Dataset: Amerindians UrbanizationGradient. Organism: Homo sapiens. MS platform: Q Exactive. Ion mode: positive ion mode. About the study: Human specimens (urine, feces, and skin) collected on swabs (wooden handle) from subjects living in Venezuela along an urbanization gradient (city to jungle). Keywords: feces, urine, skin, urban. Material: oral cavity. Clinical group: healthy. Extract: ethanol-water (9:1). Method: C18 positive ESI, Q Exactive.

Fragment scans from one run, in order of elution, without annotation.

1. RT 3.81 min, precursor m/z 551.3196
- (59.0496,76)
- (81.0701,84)
- (83.0492,69)
- (93.0699,83)
- (95.0490,77)
- (95.0855,76)
- (99.0440,75)
- (107.0858,102)
- (109.1012,76)
- (123.0419,111)
- (123.0804,80)
- (125.0963,159)
- (135.0804,77)
- (137.0599,120)
- (149.0960,83)
- (151.0747,78)
- (165.0898,72)
- (167.0693,94)
- (184.0734,142)
- (191.1046,72)
- (193.1210,69)
- (207.0988,98)
- (225.1106,115)
- (227.1272,130)
- (245.1382,87)
- (251.1251,136)
- (265.1416,98)
- (291.1561,105)
- (295.1505,102)
- (309.1674,174)
- (335.1823,188)
- (393.2257,91)
- (409.2196,77)
- (435.2338,158)
- (493.2760,82)
- (551.3162,1000)

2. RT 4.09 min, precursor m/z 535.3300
- (59.0496,51)
- (71.0493,49)
- (81.0702,61)
- (83.0494,45)
- (85.0650,44)
- (93.0700,68)
- (95.0492,54)
- (95.0855,56)
- (97.0651,41)
- (97.1014,49)
- (99.0443,71)
- (107.0858,84)
- (109.0650,51)
- (109.1012,53)
- (121.1011,51)
- (123.0803,81)
- (125.0961,117)
- (133.1015,61)
- (135.0806,45)
- (143.1068,43)
- (145.1013,44)
- (153.0908,50)
- (165.0898,50)
- (191.1049,62)
- (193.1212,50)
- (227.1277,73)
- (251.1248,54)
- (309.1665,81)
- (333.2032,120)
- (335.1817,75)
- (379.2090,56)
- (393.2274,96)
- (419.2419,86)
- (477.2857,83)
- (517.3148,45)
- (535.3290,1000)

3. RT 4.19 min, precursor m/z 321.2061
- (55.0548,112)
- (67.0546,77)
- (71.0494,73)
- (81.0701,176)
- (83.0858,225)
- (85.0649,78)
- (93.0700,116)
- (95.0493,102)
- (95.0856,130)
- (97.1014,123)
- (99.0441,78)
- (99.0807,80)
- (105.0700,83)
- (107.0855,178)
- (109.0649,122)
- (109.1012,127)
- (111.0806,95)
- (119.0856,101)
- (121.1012,87)
- (123.0804,128)
- (125.0961,275)
- (127.1119,127)
- (133.1014,92)
- (135.0806,220)
- (143.1065,116)
- (145.1015,84)
- (147.1167,78)
- (149.0962,89)
- (159.1176,85)
- (189.1275,182)
- (197.1324,79)
- (239.1791,100)
- (257.1902,438)
- (285.1839,104)
- (303.1948,203)
- (321.2040,1000)

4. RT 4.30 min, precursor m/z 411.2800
- (55.0548,413)
- (67.0546,622)
- (69.0703,347)
- (71.0494,444)
- (79.0545,498)
- (81.0701,978)
- (83.0857,347)
- (93.0699,810)
- (95.0855,618)
- (97.0648,391)
- (97.1012,535)
- (99.0441,843)
- (107.0856,927)
- (109.0648,417)
- (109.1012,503)
- (111.0805,397)
- (119.0855,351)
- (121.1012,558)
- (123.0805,493)
- (125.0962,1000)
- (127.1119,526)
- (133.1012,407)
- (135.0804,472)
- (135.1168,314)
- (145.1010,319)
- (147.1170,304)
- (149.0960,320)
- (149.1326,626)
- (155.1067,479)
- (159.1171,445)
- (163.1120,556)
- (199.1326,799)
- (205.1225,314)
- (269.1745,629)
- (375.2556,349)
- (411.2764,326)

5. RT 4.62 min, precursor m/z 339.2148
- (67.0546,55)
- (69.0701,40)
- (71.0859,104)
- (79.0546,34)
- (81.0701,89)
- (83.0857,43)
- (93.0699,56)
- (95.0490,37)
- (95.0857,83)
- (97.0648,35)
- (99.0441,38)
- (99.0804,104)
- (105.0700,38)
- (107.0856,71)
- (109.0649,36)
- (109.1013,61)
- (119.0856,43)
- (121.1013,55)
- (123.0805,44)
- (125.0962,44)
- (133.1014,40)
- (135.0804,37)
- (135.1170,39)
- (137.0964,33)
- (147.1166,34)
- (149.0961,39)
- (151.1119,73)
- (163.1116,36)
- (170.0576,70)
- (191.1064,46)
- (195.0996,46)
- (275.0804,48)
- (293.2105,82)
- (303.1948,43)
- (321.2051,40)
- (339.2145,1000)

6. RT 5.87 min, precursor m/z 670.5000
- (57.0704,853)
- (59.0496,325)
- (67.0546,510)
- (69.0703,409)
- (71.0859,669)
- (81.0701,982)
- (83.0856,700)
- (85.1012,404)
- (87.0442,315)
- (89.0598,1000)
- (93.0699,492)
- (95.0492,357)
- (95.0856,889)
- (97.0649,310)
- (97.1012,590)
- (99.0440,521)
- (103.0389,473)
- (107.0856,602)
- (109.0650,332)
- (109.1014,732)
- (111.0806,682)
- (119.0856,346)
- (121.1014,580)
- (123.0803,539)
- (125.0962,644)
- (133.1012,483)
- (149.0961,545)
- (151.1118,471)
- (153.0911,438)
- (163.1117,300)
- (167.1065,440)
- (183.1015,546)
- (213.1121,310)
- (227.1279,630)
- (339.2283,361)
- (447.3488,355)

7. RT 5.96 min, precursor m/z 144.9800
- (62.9295,161)
- (103.9556,101)
- (121.9662,1000)
- (144.9822,85)

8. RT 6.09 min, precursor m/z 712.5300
- (57.0704,513)
- (67.0546,439)
- (71.0859,446)
- (81.0701,988)
- (83.0857,447)
- (93.0699,806)
- (95.0492,1000)
- (95.0856,937)
- (97.1011,492)
- (99.0442,983)
- (107.0856,774)
- (109.0648,685)
- (109.1013,772)
- (111.0804,577)
- (119.0857,466)
- (121.1012,564)
- (123.0805,525)
- (123.1168,640)
- (125.0599,402)
- (125.0961,635)
- (127.0754,451)
- (133.1010,523)
- (135.0803,493)
- (137.0962,403)
- (149.0962,834)
- (151.1119,473)
- (153.0911,642)
- (165.0907,569)
- (167.1068,645)
- (183.1018,825)
- (199.1692,538)
- (209.1170,588)
- (227.1277,725)
- (267.1586,565)
- (375.2152,438)
- (411.3468,407)

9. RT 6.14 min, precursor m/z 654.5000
- (57.0704,479)
- (71.0858,393)
- (81.0701,849)
- (89.0599,497)
- (93.0700,607)
- (95.0492,584)
- (95.0855,812)
- (97.0650,372)
- (99.0441,875)
- (101.0599,417)
- (103.0389,726)
- (105.0698,435)
- (107.0855,659)
- (109.0649,631)
- (109.1012,486)
- (111.0804,441)
- (119.0856,630)
- (121.1012,512)
- (123.0803,383)
- (125.0961,436)
- (133.1013,713)
- (135.0808,364)
- (135.1168,406)
- (137.0963,499)
- (139.0754,367)
- (145.1011,576)
- (147.1168,365)
- (149.0962,770)
- (151.1121,779)
- (153.0912,454)
- (159.1167,361)
- (165.0911,570)
- (167.1070,640)
- (183.1018,1000)
- (195.1021,389)
- (291.1591,392)

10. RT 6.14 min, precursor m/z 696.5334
- (57.0704,333)
- (81.0701,1000)
- (83.0493,483)
- (93.0701,889)
- (95.0493,727)
- (95.0856,787)
- (97.0648,419)
- (99.0441,967)
- (105.0700,436)
- (107.0856,774)
- (109.0650,800)
- (109.1014,578)
- (111.0805,563)
- (119.0855,641)
- (121.1013,595)
- (123.0805,448)
- (125.0963,531)
- (127.0753,690)
- (133.1013,644)
- (135.0803,386)
- (135.1169,360)
- (137.0960,442)
- (139.0752,419)
- (145.1012,557)
- (147.1169,417)
- (149.0962,660)
- (151.1118,934)
- (153.0912,720)
- (159.1172,390)
- (165.0914,585)
- (167.1069,741)
- (183.1017,710)
- (191.1061,341)
- (209.1177,507)
- (267.1591,458)
- (359.2234,436)

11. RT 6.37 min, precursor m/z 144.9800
- (62.9295,153)
- (80.9395,11)
- (103.9556,100)
- (121.9662,1000)
- (144.9822,79)

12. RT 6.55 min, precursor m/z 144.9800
- (62.9295,151)
- (103.9556,109)
- (121.9662,1000)
- (144.9822,77)

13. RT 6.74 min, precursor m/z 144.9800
- (62.9295,133)
- (103.9556,117)
- (121.9662,1000)
- (122.9698,10)
- (144.9822,64)

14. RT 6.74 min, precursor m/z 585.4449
- (55.0546,22)
- (57.0701,21)
- (81.0701,138)
- (83.0490,27)
- (87.0439,27)
- (93.0697,26)
- (95.0490,27)
- (95.0857,42)
- (99.0440,42)
- (101.0599,43)
- (105.0695,21)
- (107.0852,27)
- (109.1009,22)
- (111.0800,27)
- (119.0852,20)
- (121.1008,26)
- (127.0754,32)
- (129.0549,34)
- (133.1008,26)
- (145.1007,23)
- (149.0961,54)
- (151.1114,19)
- (163.1118,34)
- (167.1068,84)
- (168.1099,19)
- (191.1070,64)
- (209.1175,168)
- (210.1207,34)
- (227.1279,25)
- (237.1485,19)
- (299.1611,19)
- (300.1646,24)
- (301.1770,1000)
- (302.1793,46)
- (329.2082,65)
- (585.4502,408)

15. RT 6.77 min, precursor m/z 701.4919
- (59.0496,34)
- (71.0857,13)
- (81.0699,44)
- (87.0439,40)
- (93.0698,33)
- (95.0489,14)
- (95.0853,50)
- (99.0441,19)
- (107.0853,48)
- (109.0646,20)
- (109.1009,31)
- (111.0804,15)
- (119.0858,25)
- (125.0957,17)
- (133.1012,29)
- (143.1067,14)
- (149.0959,16)
- (151.1110,14)
- (175.1118,17)
- (184.0734,15)
- (223.0952,15)
- (252.2694,17)
- (261.1460,19)
- (264.2684,295)
- (265.2726,78)
- (282.2768,14)
- (317.1720,42)
- (361.2355,346)
- (389.2298,45)
- (399.2125,19)
- (403.2459,145)
- (416.2130,15)
- (417.2249,1000)
- (418.2259,64)
- (520.5106,13)
- (701.4938,906)

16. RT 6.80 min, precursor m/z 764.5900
- (81.0701,870)
- (93.0702,573)
- (95.0857,779)
- (99.0441,819)
- (105.0699,375)
- (107.0856,613)
- (109.0649,538)
- (109.1017,591)
- (111.0806,547)
- (119.0854,538)
- (121.1013,644)
- (123.0804,415)
- (125.0596,396)
- (125.0960,607)
- (127.0753,479)
- (133.1012,644)
- (135.1169,472)
- (137.0962,367)
- (141.0910,328)
- (145.1013,572)
- (147.1172,601)
- (149.0962,494)
- (151.1119,912)
- (153.0911,580)
- (159.1168,509)
- (163.1115,447)
- (165.0912,858)
- (167.1070,875)
- (175.1118,333)
- (183.1021,1000)
- (195.1012,397)
- (199.1485,319)
- (209.1169,575)
- (267.1588,857)
- (427.2836,379)
- (445.2975,498)

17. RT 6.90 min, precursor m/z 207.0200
- (73.0650,21)
- (80.8840,10)
- (95.0854,11)
- (115.9641,1000)
- (116.9718,24)
- (133.9747,458)
- (137.0823,19)
- (148.0866,11)
- (149.0960,24)
- (156.9911,99)
- (165.1134,14)
- (165.9911,84)
- (166.9861,131)
- (184.0016,195)

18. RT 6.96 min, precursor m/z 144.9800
- (62.9295,156)
- (80.9395,10)
- (103.9556,141)
- (121.9662,1000)
- (144.9821,63)

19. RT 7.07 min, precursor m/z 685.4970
- (57.0346,20)
- (57.0710,13)
- (60.0455,13)
- (81.0700,37)
- (87.0446,11)
- (93.0708,16)
- (95.0500,13)
- (95.0864,21)
- (107.0856,25)
- (109.0656,19)
- (109.1021,22)
- (111.0813,18)
- (121.1021,13)
- (125.0970,16)
- (133.1019,16)
- (135.1179,13)
- (149.0960,23)
- (151.1128,18)
- (167.1067,27)
- (291.1600,20)
- (317.1718,16)
- (345.2403,114)
- (401.2302,1000)
- (402.2344,71)
- (685.4973,220)

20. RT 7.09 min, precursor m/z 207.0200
- (73.0652,28)
- (115.9641,1000)
- (116.9722,45)
- (133.9746,378)
- (137.0821,25)
- (156.9907,112)
- (165.1139,24)
- (165.9910,93)
- (166.9859,116)
- (184.0017,147)

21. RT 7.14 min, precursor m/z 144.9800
- (62.9295,155)
- (103.9556,132)
- (121.9662,1000)
- (122.9697,10)
- (144.9822,62)

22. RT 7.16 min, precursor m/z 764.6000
- (79.0545,333)
- (81.0700,873)
- (93.0701,651)
- (95.0491,335)
- (95.0856,943)
- (99.0439,714)
- (105.0699,526)
- (107.0857,973)
- (109.0649,655)
- (109.1012,583)
- (111.0803,477)
- (119.0856,796)
- (121.1014,612)
- (123.0805,350)
- (125.0962,423)
- (127.0752,447)
- (133.1014,721)
- (135.1166,509)
- (137.0964,363)
- (141.0913,313)
- (145.1012,717)
- (147.1170,717)
- (149.0964,486)
- (151.1120,1000)
- (153.0910,501)
- (159.1172,346)
- (163.1119,431)
- (165.0912,501)
- (167.1067,825)
- (183.1015,615)
- (184.0734,420)
- (193.1215,459)
- (209.1177,456)
- (267.1595,326)
- (411.3616,335)
- (427.2850,335)

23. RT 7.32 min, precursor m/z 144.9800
- (62.9295,140)
- (103.9556,145)
- (121.9662,1000)
- (122.9697,10)
- (144.9822,61)

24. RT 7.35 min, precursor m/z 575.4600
- (73.0284,11)
- (81.0701,13)
- (95.0858,22)
- (107.0855,11)
- (235.1315,26)
- (263.1616,366)
- (264.1656,11)
- (291.1927,1000)
- (292.1955,67)
- (575.4648,299)

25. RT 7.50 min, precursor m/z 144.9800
- (62.9295,145)
- (103.9556,146)
- (121.9661,1000)
- (144.9821,58)

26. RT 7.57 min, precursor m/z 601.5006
- (81.0699,22)
- (261.1460,1000)
- (262.1492,46)
- (275.1615,315)
- (289.1770,131)
- (317.2088,19)

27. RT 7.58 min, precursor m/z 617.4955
- (59.0495,16)
- (81.0702,17)
- (85.0648,10)
- (87.0442,39)
- (99.0445,12)
- (107.0855,10)
- (109.1014,19)
- (119.0855,12)
- (121.1009,14)
- (151.1119,13)
- (193.1219,16)
- (261.1455,11)
- (277.1407,19)
- (304.1992,11)
- (305.1719,1000)
- (306.1748,51)
- (319.1879,225)
- (331.2257,14)
- (332.2278,13)
- (333.2032,255)

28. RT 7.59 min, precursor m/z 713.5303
- (81.0700,23)
- (95.0858,24)
- (107.0854,15)
- (345.2048,64)
- (401.2303,1000)
- (402.2331,51)
- (429.2601,192)
- (430.2646,14)
- (713.5339,185)

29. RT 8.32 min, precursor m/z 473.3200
- (87.9545,21)
- (150.0101,96)
- (150.8691,24)
- (177.0855,24)
- (177.9692,26)
- (200.0619,397)
- (263.7834,26)
- (267.1147,41)
- (473.3208,1000)
